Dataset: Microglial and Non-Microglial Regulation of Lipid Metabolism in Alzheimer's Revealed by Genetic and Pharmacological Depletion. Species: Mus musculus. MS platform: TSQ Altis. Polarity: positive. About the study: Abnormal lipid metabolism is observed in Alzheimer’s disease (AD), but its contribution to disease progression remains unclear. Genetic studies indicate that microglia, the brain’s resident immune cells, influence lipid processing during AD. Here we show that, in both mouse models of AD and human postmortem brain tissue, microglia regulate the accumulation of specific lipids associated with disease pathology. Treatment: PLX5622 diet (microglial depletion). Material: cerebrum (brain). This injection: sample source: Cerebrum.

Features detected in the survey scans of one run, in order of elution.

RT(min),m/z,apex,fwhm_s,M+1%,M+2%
0.05,500.3,3.6e5,22,-,-
0.07,555.2,3.0e5,28,-,-
0.08,928.0,3.0e5,11,-,-
0.08,665.2,2.4e5,10,-,-
0.10,671.5,3.9e5,35,-,-
0.10,877.5,3.5e5,12,-,-
0.10,608.5,2.9e5,11,-,-
0.10,635.7,2.8e5,6,-,-
0.12,522.1,3.0e5,5,-,-
0.12,983.3,2.9e5,46,-,-
0.12,927.2,2.5e5,30,-,-
0.15,509.3,7.0e5,33,-,-
0.15,611.6,3.7e5,5,-,-
0.15,544.2,3.0e5,33,-,-
0.17,567.1,3.8e5,7,-,-
0.17,984.2,2.6e5,8,-,-
0.17,950.3,2.5e5,7,-,-
0.18,601.8,4.0e5,10,-,-
0.18,827.3,3.5e5,7,-,-
0.18,991.0,2.5e5,11,-,-
0.18,686.1,2.5e5,11,-,-
0.20,870.6,4.0e5,43,-,-
0.20,931.2,2.6e5,6,-,-
0.20,987.8,2.6e5,29,-,-
0.20,902.1,2.5e5,7,-,-
0.22,858.1,3.5e5,11,-,-
0.22,557.4,3.0e5,19,-,-
0.22,648.8,2.8e5,10,-,-
0.22,909.1,2.7e5,13,-,-
0.22,663.7,2.5e5,45,-,-
0.23,624.9,4.7e5,13,-,-
0.23,969.5,3.8e5,34,-,-
0.23,873.5,3.1e5,297,-,-
0.23,635.3,3.0e5,297,-,-
0.23,951.6,2.9e5,29,-,-
0.23,996.6,2.8e5,39,-,-
0.23,910.8,2.6e5,6,-,-
0.23,937.3,2.6e5,10,-,-
0.25,924.7,3.2e5,7,-,-
0.25,893.3,3.0e5,12,-,-
0.25,977.7,2.8e5,52,91,-
0.25,995.7,2.7e5,10,-,-
0.25,962.3,2.7e5,13,-,-
0.25,939.0,2.5e5,12,-,-
0.27,729.6,4.4e5,33,-,-
0.27,830.1,4.3e5,6,-,-
0.27,546.1,3.9e5,14,-,-
0.27,859.6,3.5e5,42,-,-
0.27,908.6,2.8e5,21,-,-
0.27,577.4,2.8e5,30,-,-
0.27,906.0,2.8e5,13,-,-
0.27,950.3,2.5e5,9,-,-
0.28,896.9,4.2e5,6,-,-
0.28,658.0,3.4e5,8,-,-
0.28,967.6,3.1e5,42,-,-
0.28,889.1,3.1e5,21,-,-
0.30,824.3,4.8e5,8,-,-
0.30,944.0,3.2e5,34,-,-
0.30,594.4,2.9e5,42,-,-
0.30,522.5,2.5e5,12,-,-
0.32,749.7,8.6e5,7,-,-
0.32,688.8,4.2e5,49,-,-
0.32,603.0,3.7e5,13,-,-
0.32,720.1,3.4e5,13,-,-
0.32,892.3,3.2e5,20,-,-
0.32,952.5,2.9e5,26,94,-
0.32,976.1,2.8e5,297,-,-
0.32,923.9,2.8e5,7,-,-
0.32,921.3,2.8e5,24,-,-
0.33,895.6,3.6e5,19,-,-
0.33,970.2,3.3e5,27,-,-
0.33,666.7,3.2e5,25,-,-
0.33,864.2,3.1e5,31,-,-
0.33,946.5,2.8e5,11,-,-
0.35,707.1,3.6e5,16,-,-
0.35,871.0,3.3e5,10,-,-
0.35,869.5,3.2e5,295,-,-
0.35,944.9,3.2e5,13,-,-
0.35,582.9,2.6e5,32,-,-
0.35,685.0,2.5e5,5,-,-
0.35,938.2,2.4e5,19,-,-
0.37,721.1,4.4e5,5,-,-
0.37,895.0,4.1e5,18,-,-
0.37,862.3,3.6e5,29,-,-
0.37,877.6,3.4e5,35,-,-
0.37,980.0,3.0e5,20,-,-
0.37,940.2,2.9e5,12,93,-
0.37,619.9,2.8e5,15,-,-
0.37,990.1,2.8e5,19,-,-
0.37,992.5,2.8e5,18,-,-
0.37,648.0,2.8e5,14,-,-
0.37,908.4,2.6e5,292,-,-
0.37,584.6,2.6e5,8,-,-
0.37,948.7,2.5e5,35,-,-
0.37,571.7,2.5e5,10,-,-
0.38,713.0,4.1e5,8,-,-
0.38,920.7,3.0e5,35,-,-
0.38,664.7,2.5e5,20,-,-
0.38,585.7,2.4e5,28,-,-
0.40,595.5,6.3e5,29,-,-
